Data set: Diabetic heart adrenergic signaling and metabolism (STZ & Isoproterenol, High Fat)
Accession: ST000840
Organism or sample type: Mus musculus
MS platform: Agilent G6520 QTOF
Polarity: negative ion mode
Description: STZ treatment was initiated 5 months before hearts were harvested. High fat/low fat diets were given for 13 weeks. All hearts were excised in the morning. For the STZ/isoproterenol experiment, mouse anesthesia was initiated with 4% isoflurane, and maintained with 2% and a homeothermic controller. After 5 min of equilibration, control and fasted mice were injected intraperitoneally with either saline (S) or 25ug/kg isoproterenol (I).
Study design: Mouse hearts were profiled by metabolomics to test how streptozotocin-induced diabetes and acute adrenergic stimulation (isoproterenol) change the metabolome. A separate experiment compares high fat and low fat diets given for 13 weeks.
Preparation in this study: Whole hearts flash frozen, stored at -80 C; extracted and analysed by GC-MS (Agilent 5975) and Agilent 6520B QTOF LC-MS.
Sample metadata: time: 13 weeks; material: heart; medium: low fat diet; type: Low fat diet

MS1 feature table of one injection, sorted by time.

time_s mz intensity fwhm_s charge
625 210.831 1.6e3 19 -
625 442.660 1.5e3 18 -
625 312.894 1.5e3 13 -
625 794.524 1.3e3 24 1
625 808.484 1.2e3 17 -
625 198.945 1.1e3 10 -
625 314.893 1.1e3 9 -
625 210.920 1.0e3 12 -
625 985.450 8.5e2 18 -
626 272.783 2.1e3 18 -
626 195.034 1.6e3 13 -
626 502.613 1.6e3 18 -
626 500.616 1.4e3 15 -
626 701.170 1.3e3 12 -
626 560.572 1.3e3 17 -
626 301.036 1.3e3 16 -
626 160.052 9.8e2 8 -
626 791.495 9.3e2 12 -
626 1044.402 8.4e2 23 -
626 212.830 8.2e2 11 -
627 469.084 1.7e3 24 1
627 217.107 1.5e3 13 -
627 701.162 1.3e3 12 -
627 253.036 1.3e3 7 -
627 841.943 1.0e3 14 -
627 304.086 9.0e2 9 -
627 888.519 8.2e2 43 -
628 127.034 3.0e3 10 -
628 254.022 1.9e3 8 -
629 983.534 2.2e3 5 -
629 269.967 1.6e3 8 -
629 316.793 1.3e3 8 -
629 288.972 1.1e3 25 -
629 819.546 1.1e3 13 -
629 205.004 9.4e2 12 -
629 890.517 8.2e2 15 -
630 258.836 3.2e3 28 -
631 256.839 2.9e3 28 -
631 200.879 2.1e3 35 -
631 243.056 1.6e3 10 -
631 296.831 9.1e2 26 -
631 260.833 9.1e2 21 -
631 402.793 8.5e2 24 -
632 198.882 3.3e3 33 -
632 116.961 2.3e3 12 -
632 362.800 1.2e3 18 -
632 503.159 9.8e2 19 -
632 298.828 9.2e2 25 -
632 164.969 8.9e2 10 -
632 204.903 8.5e2 9 -
632 404.788 8.2e2 28 -
633 228.920 3.1e3 16 -
633 240.870 1.8e3 22 -
633 352.847 1.7e3 28 -
633 344.835 1.6e3 16 -
633 248.883 1.5e3 43 -
633 392.838 1.3e3 12 -
633 346.832 9.3e2 30 -
633 334.884 8.3e2 14 -
634 286.877 2.2e3 14 -
634 306.840 1.9e3 29 -
634 288.874 1.5e3 5 -
634 162.950 1.2e3 13 -
634 232.989 9.6e2 6 -
634 405.133 9.5e2 8 -
635 180.917 3.0e3 43 -
635 304.843 2.6e3 24 -
635 238.873 2.5e3 38 -
635 294.891 2.2e3 11 -
635 410.806 1.4e3 16 -
635 182.913 1.1e3 46 -
635 412.805 9.9e2 11 -
636 214.036 3.0e3 30 -
636 206.984 1.1e3 6 -
636 400.852 9.7e2 13 -
637 334.881 1.2e3 9 -
637 364.798 1.1e3 21 -
637 72.989 8.3e2 17 -
638 169.000 1.3e3 11 -
638 458.809 9.6e2 9 -
638 859.486 9.0e2 24 1
639 216.961 2.6e3 19 -
639 117.016 1.3e3 21 -
639 236.013 1.1e3 12 -
639 257.053 9.9e2 13 -
640 129.010 4.0e3 23 -
640 190.984 1.6e3 19 -
640 206.981 1.3e3 9 -
640 335.020 9.6e2 10 -
641 150.991 3.1e3 21 -
641 143.044 2.1e3 17 -
641 214.945 1.2e3 15 -
641 274.917 9.2e2 14 -
641 396.064 8.4e2 7 -
642 397.057 2.1e3 11 -
642 244.989 1.8e3 14 -
642 306.989 1.0e3 14 -
642 170.952 9.4e2 16 -
642 874.496 8.6e2 10 -
642 87.003 4.4e3 17 -
642 208.949 1.6e3 17 -
642 313.037 1.5e3 11 -
642 396.059 1.2e3 10 -
643 168.955 2.3e3 19 -
643 130.042 1.1e3 15 -
643 168.995 8.4e2 8 -
644 166.941 1.5e3 17 -
644 172.013 1.4e3 19 -
644 144.960 1.2e3 18 -
644 280.969 1.1e3 5 -
648 383.099 3.3e3 19 -
649 217.041 3.4e3 6 -
649 279.056 2.9e3 7 -
649 134.038 1.4e3 19 -
650 190.038 1.7e3 22 -
650 286.050 1.4e3 5 -
650 137.028 1.2e3 13 -
651 150.014 2.3e3 10 -
652 174.008 2.2e3 7 -
652 878.561 1.3e3 11 -
652 164.969 1.2e3 39 -
652 302.043 1.0e3 10 -
653 258.066 1.4e3 11 -
653 162.952 1.1e3 38 -
653 168.067 8.7e2 17 -
654 160.052 2.0e3 7 -
654 769.456 8.1e2 19 -
655 116.960 2.6e3 103 -
655 420.081 8.4e2 8 -
655 844.519 8.1e2 10 -
656 315.111 1.5e3 6 -
657 226.078 3.6e3 11 -
657 201.046 2.5e3 10 -
657 256.063 1.7e3 15 -
657 327.217 8.6e2 49 -
658 254.068 4.5e3 11 -
658 276.049 4.3e3 10 1
658 88.034 3.6e3 11 -
658 549.155 2.6e3 8 1
658 444.187 1.7e3 8 -
658 400.039 1.6e3 11 -
658 298.031 1.4e3 10 -
658 446.180 1.4e3 9 -
658 451.158 1.3e3 12 -
658 548.158 1.3e3 9 -
658 334.010 1.2e3 10 -
658 262.056 9.6e2 12 -
658 103.033 8.6e2 9 -
659 452.159 4.3e3 12 1
659 240.075 4.1e3 9 -
659 321.067 3.5e3 12 -
659 300.091 1.6e3 9 -
659 558.343 1.4e3 11 -
659 280.223 1.3e3 77 -
659 298.029 1.3e3 10 -
659 180.997 9.3e2 31 -
659 632.235 8.5e2 6 1
660 244.088 2.8e3 13 -
660 176.973 1.6e3 56 -
660 405.140 1.1e3 55 -
660 204.958 8.8e2 26 -
661 764.487 2.2e3 195 -
662 846.467 1.2e3 50 -
665 297.061 1.0e3 24 -
666 217.106 1.4e3 13 -
667 286.881 1.1e3 21 -
667 248.882 8.9e2 22 -
668 665.191 1.8e3 18 -
668 195.799 8.9e2 17 -
669 701.168 1.6e3 16 1
669 187.980 1.2e3 10 -
669 247.958 8.9e2 10 -
670 185.984 3.3e3 11 -
670 207.965 1.9e3 9 -
670 111.009 1.4e3 8 -
670 190.000 1.1e3 7 -
672 450.076 1.0e3 43 -
672 253.204 1.0e3 26 -
673 152.987 1.1e3 9 -
673 784.465 9.6e2 53 -
674 282.239 1.2e3 68 -
674 820.444 1.1e3 22 1
675 421.209 1.3e3 28 -
675 832.547 9.1e2 18 -
676 967.514 1.4e3 83 -
676 176.036 1.3e3 34 -
677 256.224 1.4e3 26 -
679 258.838 1.2e3 9 -
680 451.072 3.9e3 42 1
680 247.032 1.2e3 16 -
680 844.519 8.1e2 15 -
681 468.086 1.8e3 35 -
681 807.962 1.4e3 59 -
681 307.100 1.3e3 18 -
682 233.040 1.0e3 13 -
682 443.118 1.0e3 9 -
682 228.919 8.4e2 19 -
683 470.085 1.4e3 34 -
684 136.883 8.6e2 65 -
685 819.549 1.1e3 55 -
